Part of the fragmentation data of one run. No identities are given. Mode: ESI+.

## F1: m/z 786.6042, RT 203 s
786.6012 (999), 184.0728 (957), 185.0754 (28)

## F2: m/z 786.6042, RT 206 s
786.6005 (999), 184.0727 (982), 185.0753 (28)

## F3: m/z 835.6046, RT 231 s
835.6021 (999), 184.0726 (816), 185.0755 (74), 86.0961 (18)

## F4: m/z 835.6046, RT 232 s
835.6027 (999), 184.0726 (870), 185.0757 (76)

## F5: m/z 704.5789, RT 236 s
184.0724 (999), 704.5770 (205), 185.0753 (152)

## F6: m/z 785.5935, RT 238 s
184.0727 (999), 785.5885 (494), 185.0759 (64)

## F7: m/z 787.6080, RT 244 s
787.6048 (999), 184.0730 (904), 185.0761 (99)

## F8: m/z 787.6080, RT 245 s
787.6050 (999), 184.0730 (918), 185.0761 (100)

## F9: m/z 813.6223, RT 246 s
813.6197 (999), 184.0727 (917), 185.0755 (88)

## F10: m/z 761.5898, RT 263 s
761.5880 (999), 184.0728 (915), 185.0760 (144), 186.0770 (24)

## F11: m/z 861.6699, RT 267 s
104.1070 (999), 861.6679 (708), 105.1098 (22), 60.0811 (20)

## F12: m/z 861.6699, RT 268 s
104.1072 (999), 861.6671 (704), 105.1108 (22)

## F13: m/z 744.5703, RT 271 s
184.0727 (999), 744.5595 (471), 603.5336 (44), 86.0966 (29)

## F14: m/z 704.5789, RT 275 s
184.0727 (999), 704.5772 (209), 185.0760 (133)

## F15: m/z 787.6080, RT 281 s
184.0726 (999), 787.6032 (674), 185.0759 (106)

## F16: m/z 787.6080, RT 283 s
184.0729 (999), 787.6039 (628), 185.0759 (83)

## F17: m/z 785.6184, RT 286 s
184.0728 (999), 185.0755 (50)

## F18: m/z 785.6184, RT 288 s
184.0726 (999), 185.0745 (30)

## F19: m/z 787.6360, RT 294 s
184.0727 (999), 185.0759 (82)

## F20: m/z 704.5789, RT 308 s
184.0728 (999), 704.5764 (223), 185.0758 (163)

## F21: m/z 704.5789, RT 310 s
184.0727 (999), 704.5763 (207), 185.0756 (144)

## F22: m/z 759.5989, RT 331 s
184.0727 (999), 185.0757 (72)

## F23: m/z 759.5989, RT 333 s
184.0728 (999), 185.0763 (84)

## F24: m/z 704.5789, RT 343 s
184.0730 (999), 704.5776 (233), 185.0757 (134)

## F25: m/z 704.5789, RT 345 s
184.0730 (999), 704.5781 (239), 185.0760 (170)

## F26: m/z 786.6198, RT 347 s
184.0727 (999), 185.0747 (65)

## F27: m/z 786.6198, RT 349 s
184.0729 (999), 185.0754 (68)

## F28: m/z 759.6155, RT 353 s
184.0728 (999), 185.0754 (60)

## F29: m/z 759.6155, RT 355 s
184.0728 (999), 185.0759 (69)

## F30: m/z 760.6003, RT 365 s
184.0724 (999), 185.0761 (103), 86.0968 (21), 186.0764 (20)

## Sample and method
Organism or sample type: Homo sapiens
Acquired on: 6545 Q-TOF LC/MS
Project: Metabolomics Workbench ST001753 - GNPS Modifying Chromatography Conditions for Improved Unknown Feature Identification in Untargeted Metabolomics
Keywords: GNPS
